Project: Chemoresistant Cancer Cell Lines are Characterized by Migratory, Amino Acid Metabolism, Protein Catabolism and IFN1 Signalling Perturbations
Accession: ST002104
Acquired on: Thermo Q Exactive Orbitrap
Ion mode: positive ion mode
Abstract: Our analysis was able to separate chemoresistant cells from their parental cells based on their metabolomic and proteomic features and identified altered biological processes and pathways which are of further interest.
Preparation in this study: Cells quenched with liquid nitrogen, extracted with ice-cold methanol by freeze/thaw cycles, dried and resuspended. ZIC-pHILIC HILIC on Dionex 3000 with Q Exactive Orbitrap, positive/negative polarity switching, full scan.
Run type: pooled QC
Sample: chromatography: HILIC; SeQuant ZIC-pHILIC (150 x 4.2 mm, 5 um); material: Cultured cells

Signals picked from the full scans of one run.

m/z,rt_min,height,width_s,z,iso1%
167.0813,7.91,8.1e5,44,-,-
169.0688,7.93,3.2e6,15,-,-
356.2794,7.93,8.0e5,22,-,-
102.0551,7.96,2.6e6,10,-,-
113.0710,7.97,2.0e6,14,-,-
701.4921,7.97,8.2e5,5,-,-
312.1301,7.99,2.6e6,15,-,-
144.9634,7.99,1.4e6,20,-,-
158.0813,8.02,1.8e6,14,-,-
145.0264,8.02,1.4e6,6,-,-
210.8988,8.02,1.2e6,42,-,-
195.1228,8.02,8.7e5,45,-,-
335.1058,8.03,5.2e6,13,1,21
276.1957,8.03,1.6e6,75,-,-
254.1022,8.05,3.9e6,13,-,-
151.0618,8.05,2.5e6,11,-,-
349.2645,8.05,1.0e6,6,-,-
328.9075,8.05,8.2e5,17,-,-
222.1233,8.06,2.6e6,32,-,-
281.8198,8.08,3.0e6,70,-,-
146.9996,8.10,1.2e6,22,-,-
369.9343,8.10,9.2e5,12,-,-
241.0932,8.13,3.0e6,12,-,-
410.1379,8.13,1.9e6,14,-,-
215.0353,8.13,1.3e6,32,-,-
374.7494,8.13,8.6e5,15,-,-
422.7441,8.13,8.6e5,18,-,-
399.9440,8.13,8.5e5,16,-,-
328.8417,8.14,4.1e6,80,-,-
145.0295,8.14,1.5e6,45,-,-
286.0171,8.14,1.0e6,11,-,-
227.1026,8.14,9.5e5,6,-,-
212.8972,8.14,9.2e5,46,-,-
358.9180,8.16,9.1e5,7,-,-
351.2501,8.16,8.8e5,25,-,-
344.0411,8.16,8.4e5,12,-,-
194.0483,8.16,8.0e5,13,-,-
142.0863,8.17,1.1e6,15,-,-
145.0011,8.19,2.1e6,9,-,-
401.9427,8.19,9.0e5,17,-,-
220.1534,8.19,8.5e5,17,-,-
146.9898,8.20,1.8e6,44,-,-
156.0768,8.20,1.1e6,45,-,-
220.1359,8.20,9.7e5,7,-,-
98.0237,8.20,8.9e5,19,-,-
144.9917,8.22,4.0e6,71,-,-
300.2038,8.22,1.0e6,24,-,-
373.2331,8.23,5.1e6,75,-,-
228.0867,8.23,1.9e6,14,-,-
412.7825,8.23,1.4e6,65,-,-
203.1028,8.23,1.3e6,15,-,-
146.9925,8.25,1.8e6,95,-,-
144.9341,8.25,1.3e6,25,-,-
112.0870,8.26,4.0e6,87,-,-
141.1135,8.26,2.6e6,72,-,-
90.0550,8.26,1.0e6,31,-,-
145.9793,8.28,4.3e6,135,-,-
95.0605,8.28,1.6e6,99,-,-
295.1582,8.28,9.9e5,5,-,-
144.9941,8.29,4.3e6,115,-,-
146.9594,8.29,1.0e6,10,-,-
424.7412,8.29,8.9e5,18,-,-
370.7528,8.29,8.4e5,23,-,-
243.1034,8.31,2.1e6,32,-,-
144.9613,8.31,1.9e6,6,-,-
106.0864,8.31,1.1e6,29,-,-
453.1880,8.32,2.4e6,42,-,-
160.0967,8.32,1.5e6,28,-,-
242.8804,8.32,9.5e5,29,-,-
250.0510,8.32,9.0e5,39,-,-
144.9977,8.34,2.4e6,20,-,-
467.1962,8.34,1.3e6,23,-,-
146.9962,8.34,1.1e6,27,-,-
172.1164,8.34,8.6e5,15,-,-
178.0533,8.35,1.6e6,37,-,-
237.1082,8.35,1.2e6,9,-,-
154.0500,8.35,1.1e6,14,-,-
244.8784,8.35,9.8e5,32,-,-
146.9645,8.35,9.3e5,31,-,-
113.0346,8.35,9.2e5,13,-,-
413.2886,8.35,8.6e5,18,-,-
184.0606,8.35,8.3e5,14,-,-
116.0708,8.35,8.0e5,35,-,-
197.1286,8.38,3.0e6,14,-,-
146.9606,8.38,1.2e6,7,-,-
147.9775,8.40,2.3e6,127,-,-
150.1125,8.41,1.9e6,25,-,-
478.9012,8.41,8.1e5,8,-,-
162.0761,8.43,1.8e6,16,-,-
131.9617,8.43,8.6e5,30,-,-
306.1278,8.44,2.9e6,23,-,-
440.1486,8.46,1.7e6,21,-,-
251.0774,8.47,4.2e6,12,-,-
145.0043,8.47,2.6e6,12,-,-
144.9576,8.47,1.2e6,12,-,-
293.1132,8.47,1.2e6,11,-,-
147.0030,8.47,1.2e6,25,-,-
222.0874,8.47,9.6e5,15,-,-
278.9859,8.47,8.6e5,8,-,-
244.0972,8.49,2.5e6,15,-,-
145.0011,8.49,2.5e6,13,-,-
267.1734,8.49,1.3e6,13,-,-
258.0737,8.49,1.3e6,17,-,-
146.9994,8.49,1.1e6,11,-,-
209.1032,8.50,1.9e6,11,-,-
433.2032,8.52,1.6e6,12,-,-
265.1759,8.52,1.2e6,18,-,-
137.0459,8.53,1.2e6,13,-,-
390.2232,8.53,1.1e6,18,-,-
214.0821,8.55,4.4e6,15,-,-
355.1365,8.55,2.6e6,5,-,-
257.1129,8.55,2.0e6,19,-,-
98.0238,8.55,1.7e6,13,-,-
220.0338,8.55,1.2e6,8,-,-
140.0378,8.55,9.3e5,10,-,-
220.1000,8.57,4.0e6,14,-,-
224.1114,8.57,3.8e6,14,-,-
184.0969,8.57,2.9e6,15,-,-
220.0892,8.57,2.0e6,10,-,-
220.1404,8.58,3.6e6,15,-,-
246.1139,8.58,3.5e6,16,-,-
596.2072,8.58,1.9e6,13,-,-
314.0918,8.58,1.4e6,17,-,-
595.2121,8.58,1.3e6,15,-,-
447.2144,8.58,9.4e5,9,-,-
162.1126,8.58,8.4e5,15,-,-
88.0216,8.60,3.3e6,14,-,-
239.1407,8.60,1.2e6,22,-,-
165.0581,8.60,8.3e5,10,-,-
322.8276,8.60,8.1e5,4,-,-
456.1800,8.61,9.6e5,21,-,-
138.0342,8.63,5.3e6,15,-,-
594.2091,8.63,3.8e6,13,-,-
324.0918,8.63,1.7e6,18,-,-
732.5512,8.63,1.4e6,24,-,-
245.1176,8.63,1.2e6,17,-,-
462.3492,8.63,1.1e6,13,-,-
136.0229,8.64,4.2e6,15,-,-
220.1359,8.64,1.7e6,20,-,-
322.8672,8.64,8.3e5,21,-,-
175.0536,8.64,8.1e5,13,-,-
135.0304,8.66,3.9e6,18,1,14
203.1109,8.66,8.4e5,13,-,-
597.2054,8.67,2.3e6,14,-,-
158.1176,8.67,1.9e6,13,-,-
481.1748,8.67,1.8e6,17,-,-
329.1423,8.67,1.7e6,24,-,-
88.2781,8.67,1.2e6,14,-,-
383.2171,8.67,1.2e6,75,-,-
733.5550,8.67,9.9e5,15,-,-
480.8994,8.69,1.3e6,28,-,-
112.0506,8.70,3.3e6,15,-,-
91.0547,8.70,2.7e6,15,-,-
389.9677,8.70,1.9e6,16,-,-
144.9592,8.70,1.6e6,7,-,-
91.0516,8.70,1.3e6,16,-,-
398.1737,8.72,1.6e6,15,-,-
610.2172,8.72,1.1e6,10,-,-
417.0364,8.72,8.7e5,15,-,-
134.1177,8.73,4.8e6,27,-,-
564.2038,8.73,3.2e6,17,-,-
523.2227,8.73,1.3e6,16,-,-
276.7279,8.73,1.3e6,11,-,-
550.1973,8.73,1.2e6,5,-,-
331.1081,8.73,8.3e5,5,-,-
415.0382,8.75,1.5e6,16,-,-
353.0575,8.75,1.3e6,13,-,-
478.9005,8.75,1.0e6,22,-,-
743.1805,8.75,9.0e5,10,-,-
687.2130,8.75,8.0e5,8,-,-
180.0768,8.76,1.3e6,16,-,-
215.1390,8.76,1.3e6,30,-,-
409.1746,8.76,8.8e5,7,-,-
138.0662,8.78,1.7e6,15,-,-
391.9661,8.78,1.4e6,18,-,-
565.2068,8.78,1.1e6,22,-,-
335.1056,8.79,3.4e6,26,-,-
303.0336,8.81,1.5e6,15,-,-
301.0355,8.82,3.3e6,18,-,-
416.7789,8.82,1.0e6,23,-,-
104.9590,8.82,9.2e5,9,-,-
371.1569,8.82,8.9e5,26,-,-
162.9845,8.84,1.5e6,49,-,-
221.0922,8.84,1.1e6,13,-,-
376.1012,8.85,1.7e6,35,-,-
391.0722,8.85,1.7e6,23,-,-
212.1162,8.85,1.0e6,18,-,-
370.1539,8.87,4.7e6,23,-,-
586.1859,8.87,1.2e6,15,-,-
145.0295,8.88,1.5e6,45,-,-
300.2040,8.88,9.3e5,21,-,-
112.0870,8.90,4.0e6,64,-,-
146.9848,8.90,3.7e6,9,-,-
188.0555,8.90,3.2e6,13,-,-
166.0498,8.90,1.8e6,13,-,-
238.0742,8.90,1.5e6,12,-,-
121.9581,8.90,1.1e6,51,-,-
242.8804,8.90,1.1e6,24,-,-
462.3494,8.91,1.3e6,15,-,-
212.0741,8.91,1.3e6,16,-,-
144.9342,8.91,1.2e6,10,-,-
397.0804,8.91,8.2e5,15,-,-
100.1121,8.91,8.0e5,34,-,-
156.0768,8.93,1.1e6,25,-,-
104.0707,8.94,1.9e6,30,-,-
227.0640,8.96,1.3e6,11,-,-
312.1057,8.96,1.2e6,15,-,-
152.0568,8.97,1.6e6,15,-,-
298.1143,8.99,4.2e6,15,-,-
215.0354,8.99,1.1e6,25,-,-
212.8971,9.00,1.0e6,19,-,-
244.8784,9.02,9.7e5,25,-,-
144.9624,9.03,3.1e6,7,-,-
145.8675,9.03,8.1e5,5,-,-
90.0551,9.05,3.2e6,17,-,-
86.0601,9.05,2.8e6,16,-,-
186.1239,9.05,1.0e6,66,-,-
144.9727,9.06,3.2e6,84,-,-
237.0870,9.06,2.4e6,14,-,-
356.8171,9.06,8.0e5,13,-,-
128.0708,9.08,2.0e6,31,-,-
139.0424,9.08,1.6e6,11,-,-
146.1177,9.10,3.1e6,21,-,-
196.8844,9.10,2.0e6,42,-,-
176.0707,9.10,1.1e6,10,-,-
150.1125,9.11,3.5e6,11,-,-
446.8502,9.13,1.1e6,16,-,-
144.9376,9.14,1.5e6,48,-,-
314.8921,9.14,1.3e6,11,-,-
184.0969,9.14,1.0e6,15,-,-
214.0699,9.14,8.7e5,14,-,-
330.1184,9.16,4.0e6,15,1,18
192.0868,9.16,3.5e6,15,-,-
120.0656,9.16,1.1e6,20,-,-
395.2149,9.16,8.4e5,7,-,-
144.9703,9.17,3.6e6,167,-,-
250.0510,9.17,2.1e6,14,-,-
355.9182,9.17,1.9e6,11,-,-
156.0655,9.17,1.6e6,16,-,-
316.8900,9.17,1.2e6,14,-,-
138.0549,9.17,1.2e6,11,-,-
144.9632,9.19,3.0e6,27,-,-
186.0763,9.19,2.0e6,11,-,-
146.9683,9.19,1.8e6,129,-,-
144.9571,9.19,1.1e6,6,-,-
131.9617,9.19,1.0e6,29,-,-
215.0485,9.19,9.1e5,12,-,-
357.9165,9.20,1.6e6,13,-,-
144.9351,9.20,1.3e6,34,-,-
445.1646,9.20,1.0e6,14,-,-
172.1164,9.20,8.0e5,28,-,-
144.0657,9.22,5.0e6,42,-,-
126.0662,9.22,1.2e6,14,-,-
269.0208,9.22,8.9e5,12,-,-
123.9644,9.23,2.4e6,85,-,-
174.0762,9.23,1.6e6,18,-,-
192.1384,9.25,2.0e6,52,-,-
328.9075,9.25,1.0e6,14,-,-
244.0139,9.25,9.7e5,25,-,-
208.0638,9.26,1.7e6,29,-,-
444.8511,9.26,8.6e5,16,-,-
486.2922,9.28,3.6e6,13,-,-
472.3766,9.28,9.8e5,39,-,-
308.9486,9.28,8.4e5,8,-,-
114.0333,9.29,3.7e6,15,-,-
279.1313,9.29,2.8e6,9,-,-
309.9435,9.29,1.7e6,13,-,-
487.8091,9.29,1.5e6,11,-,-
86.0713,9.29,1.3e6,12,-,-
230.1582,9.29,1.2e6,8,-,-
483.8124,9.29,1.1e6,11,-,-
114.6850,9.29,1.1e6,12,-,-
322.8276,9.29,1.1e6,20,-,-
113.4517,9.29,1.0e6,9,-,-
405.8226,9.29,8.2e5,16,-,-
114.0771,9.31,4.9e6,12,-,-
485.8104,9.31,1.7e6,12,-,-
249.1070,9.31,9.6e5,5,-,-
141.1136,9.32,2.6e6,40,-,-
487.2951,9.32,1.5e6,8,-,-
175.9872,9.34,3.8e6,13,-,-
136.0481,9.34,3.1e6,12,-,-
398.8762,9.34,2.7e6,13,-,-
177.9862,9.34,1.7e6,13,-,-
164.9815,9.34,9.7e5,67,-,-
394.8793,9.35,3.7e6,13,-,-
340.2369,9.35,2.5e6,9,-,-
158.1175,9.35,2.4e6,12,-,-
349.7662,9.35,1.7e6,37,-,-
402.1051,9.35,1.1e6,7,-,-
324.8656,9.35,1.0e6,11,-,-
114.0496,9.37,3.7e6,7,-,-
339.1411,9.37,2.7e6,10,-,-
130.9665,9.37,2.3e6,114,-,-
90.0914,9.37,9.1e5,19,-,-
407.2130,9.37,9.0e5,14,-,-
218.0180,9.38,1.7e6,14,-,-
352.1647,9.40,2.6e6,8,-,-
114.0842,9.40,1.7e6,9,-,-
217.0043,9.41,1.3e6,25,-,-
227.6773,9.41,1.1e6,8,-,-
174.0220,9.43,3.8e6,15,-,-
400.2434,9.43,1.0e6,17,-,-
505.2427,9.43,9.5e5,15,-,-
100.0395,9.43,8.1e5,7,-,-
322.8672,9.43,8.1e5,13,-,-
226.0823,9.44,2.5e6,13,-,-
156.0770,9.44,1.1e6,19,-,-
121.9663,9.46,5.3e6,146,-,-
349.2646,9.46,2.7e6,35,-,-
158.0814,9.46,1.4e6,35,-,-
341.0669,9.46,1.2e6,5,-,-
201.0871,9.46,1.1e6,8,-,-
123.9550,9.46,8.7e5,14,-,-
235.0807,9.46,8.2e5,5,-,-
276.9696,9.46,8.1e5,5,-,-
144.9934,9.47,3.5e6,45,-,-
298.1145,9.47,3.2e6,12,-,-
224.1282,9.47,2.9e6,88,1,16
145.0040,9.47,2.7e6,8,-,-
760.5822,9.47,2.3e6,16,1,43
104.0708,9.47,1.8e6,49,-,-
147.0022,9.47,1.2e6,23,-,-
237.0869,9.47,1.1e6,15,-,-
215.0354,9.47,1.0e6,12,-,-
416.7792,9.47,9.5e5,19,-,-
372.7508,9.47,8.2e5,10,-,-
180.1017,9.49,1.8e6,10,-,-
210.0503,9.49,1.1e6,26,-,-
478.1464,9.49,8.7e5,7,-,-
316.1367,9.50,1.5e6,22,-,-
276.1443,9.52,4.8e6,18,-,-
192.0691,9.52,2.9e6,11,-,-
788.6121,9.52,1.3e6,29,-,-
472.1756,9.52,1.1e6,12,-,-
128.0708,9.52,9.3e5,15,-,-
181.0531,9.52,8.6e5,7,-,-
162.0760,9.53,4.3e6,28,-,-
146.9926,9.53,1.6e6,7,-,-
786.5980,9.55,1.9e6,31,-,-
194.0849,9.55,1.5e6,39,-,-
132.9647,9.55,1.4e6,55,-,-
175.1192,9.55,9.3e5,40,-,-
209.0959,9.56,1.1e6,10,-,-
262.1646,9.58,4.1e6,18,-,-
212.0741,9.58,1.7e6,5,-,-
145.0010,9.58,1.7e6,15,-,-
295.1580,9.59,4.6e6,20,-,-
353.1468,9.59,1.3e6,7,-,-
732.5520,9.59,1.2e6,10,-,-
787.6021,9.59,9.7e5,19,-,-
383.2182,9.59,9.4e5,7,-,-
167.1717,9.61,1.8e6,9,-,-
505.1579,9.63,1.7e6,13,-,-
263.0834,9.63,1.1e6,10,-,-
91.0539,9.64,3.9e6,10,-,-
269.0352,9.66,5.3e6,20,-,-
207.1128,9.66,5.1e6,18,-,-
277.0620,9.66,3.4e6,23,-,-
475.3253,9.66,2.3e6,16,-,-
121.0776,9.66,1.9e6,17,-,-
327.1552,9.66,1.4e6,11,-,-
204.1134,9.66,1.2e6,7,-,-
167.0641,9.66,1.2e6,6,-,-
188.0682,9.67,3.7e6,15,-,-
190.0860,9.67,3.4e6,15,-,-
165.0081,9.67,2.1e6,7,-,-
652.1589,9.67,1.8e6,12,-,-
538.3125,9.67,1.8e6,15,-,-
167.1757,9.67,1.5e6,11,-,-
618.4211,9.67,1.3e6,14,-,-
144.0807,9.69,2.7e6,13,-,-
392.2541,9.69,2.0e6,21,-,-
465.0982,9.69,1.8e6,10,-,-
92.0581,9.69,1.3e6,20,-,-
120.0720,9.70,3.3e6,11,-,-
355.1496,9.70,3.1e6,17,-,-
120.0951,9.70,2.6e6,13,-,-
255.0184,9.70,1.8e6,15,-,-
228.0080,9.70,1.4e6,7,-,-
91.0541,9.72,4.0e6,10,-,-
303.0709,9.72,2.9e6,19,-,-
653.1596,9.72,1.2e6,9,-,-
166.1392,9.73,3.8e6,6,-,-
395.0793,9.73,1.7e6,15,-,-
795.2533,9.73,1.7e6,10,-,-
175.1104,9.73,1.6e6,14,-,-
119.0729,9.73,1.5e6,15,-,-
150.0634,9.73,1.4e6,14,-,-
654.1574,9.73,1.4e6,15,-,-
271.0326,9.75,3.2e6,16,-,-
384.1765,9.75,1.6e6,18,-,-
407.1854,9.75,1.6e6,8,-,-
190.0710,9.76,5.4e6,15,-,-
414.2121,9.76,2.0e6,21,-,-
104.0620,9.76,1.6e6,17,-,-
121.0886,9.76,1.4e6,7,-,-
121.0648,9.76,1.1e6,14,-,-
131.9617,9.76,9.0e5,5,-,-
467.0986,9.76,8.6e5,9,-,-
